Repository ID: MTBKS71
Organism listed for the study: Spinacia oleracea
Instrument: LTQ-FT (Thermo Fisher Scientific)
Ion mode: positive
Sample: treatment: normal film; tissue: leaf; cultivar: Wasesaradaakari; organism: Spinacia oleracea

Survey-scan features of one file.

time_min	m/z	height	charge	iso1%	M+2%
38.09	1048.556	9.8e3	-	-	-
38.09	368.574	9.6e3	-	-	-
38.09	158.762	9.1e3	-	-	-
38.11	1073.841	2.7e4	2	69	-
38.11	1431.790	1.5e4	-	-	-
38.11	308.001	1.5e4	-	-	-
38.11	812.420	1.3e4	-	-	-
38.11	502.592	1.3e4	-	-	-
38.11	1432.122	1.2e4	-	-	-
38.11	1073.339	1.2e4	-	-	-
38.11	425.265	1.1e4	-	-	-
38.11	394.888	1.1e4	-	-	-
38.14	691.065	2.0e4	-	-	-
38.14	1431.454	1.7e4	-	-	-
38.14	394.901	1.4e4	-	-	-
38.14	1105.691	1.1e4	-	-	-
38.14	381.036	1.1e4	-	-	-
38.17	1073.589	2.6e4	2	118	-
38.17	548.372	9.0e3	-	-	-
38.20	541.282	2.5e4	3	56	-
38.20	614.276	2.0e4	-	-	-
38.20	921.398	1.2e4	-	-	-
38.20	460.710	1.0e4	-	-	-
38.20	425.273	9.6e3	-	-	-
38.23	551.353	1.8e4	2	78	-
38.23	552.848	1.6e4	-	-	-
38.23	1431.120	1.2e4	-	-	-
38.33	614.295	2.0e4	-	-	-
38.33	691.076	1.9e4	-	-	-
38.33	552.867	1.5e4	-	-	-
38.33	789.805	1.4e4	-	-	-
38.33	394.911	1.3e4	-	-	-
38.33	921.436	1.2e4	-	-	-
38.36	758.561	1.4e4	-	-	-
38.42	541.282	2.1e4	-	-	-
38.42	614.287	1.7e4	-	-	-
38.42	691.065	1.6e4	-	-	-
38.42	253.086	1.4e4	-	-	-
38.42	502.599	1.3e4	-	-	-
38.42	1105.689	1.2e4	-	-	-
38.42	789.784	1.2e4	-	-	-
38.42	359.076	1.1e4	-	-	-
38.42	405.207	9.0e3	-	-	-
38.42	425.279	8.7e3	-	-	-
38.45	696.418	2.1e4	1	40	-
38.45	552.860	1.5e4	-	-	-
38.45	921.416	1.1e4	-	-	-
38.45	1382.093	1.1e4	-	-	-
38.45	661.381	1.0e4	-	-	-
38.49	614.275	1.3e4	-	-	-
38.49	502.606	1.2e4	-	-	-
38.49	425.284	1.1e4	-	-	-
38.49	460.723	1.0e4	-	-	-
38.55	691.086	1.8e4	-	-	-
38.55	608.286	9.2e3	-	-	-
38.58	541.282	2.6e4	-	-	-
38.58	308.001	1.7e4	-	-	-
38.58	394.913	1.2e4	-	-	-
38.58	460.731	1.0e4	-	-	-
38.64	614.304	2.0e4	-	-	-
38.64	425.291	1.1e4	-	-	-
38.64	502.614	1.1e4	-	-	-
38.68	394.906	1.1e4	-	-	-
38.71	789.793	1.6e4	-	-	-
38.74	552.857	1.4e4	-	-	-
38.80	435.251	1.2e4	-	-	-
38.80	253.086	1.0e4	-	-	-
38.84	614.263	1.6e4	-	-	-
38.84	552.838	1.2e4	-	-	-
38.84	789.758	1.2e4	-	-	-
38.87	691.059	1.8e4	-	-	-
38.87	309.998	1.7e4	-	-	-
38.87	789.776	1.4e4	-	-	-
38.87	394.893	1.0e4	-	-	-
38.87	304.640	9.2e3	-	-	-
38.87	502.591	8.9e3	-	-	-
38.90	1105.668	1.0e4	-	-	-
38.93	394.897	1.1e4	-	-	-
38.93	620.365	8.6e3	1	38	-
39.03	350.117	3.1e4	1	16	-
39.03	691.070	1.9e4	-	-	-
39.03	394.903	1.2e4	-	-	-
39.03	502.598	1.2e4	-	-	-
39.03	425.280	1.2e4	-	-	-
39.03	921.420	1.1e4	-	-	-
39.03	1382.098	1.1e4	-	-	-
39.05	789.791	1.5e4	-	-	-
39.05	541.617	9.1e3	-	-	-
39.08	691.079	1.6e4	-	-	-
39.08	789.803	1.4e4	-	-	-
39.08	490.294	1.1e4	-	-	-
39.08	520.268	1.1e4	-	-	-
39.08	425.286	9.6e3	-	-	-
39.08	394.908	9.2e3	-	-	-
39.11	236.184	2.7e4	-	-	-
39.11	810.389	1.8e4	1	36	-
39.11	614.294	1.6e4	-	-	-
39.11	614.305	1.2e4	-	-	-
39.11	691.093	1.2e4	-	-	-
39.11	460.723	9.9e3	-	-	-
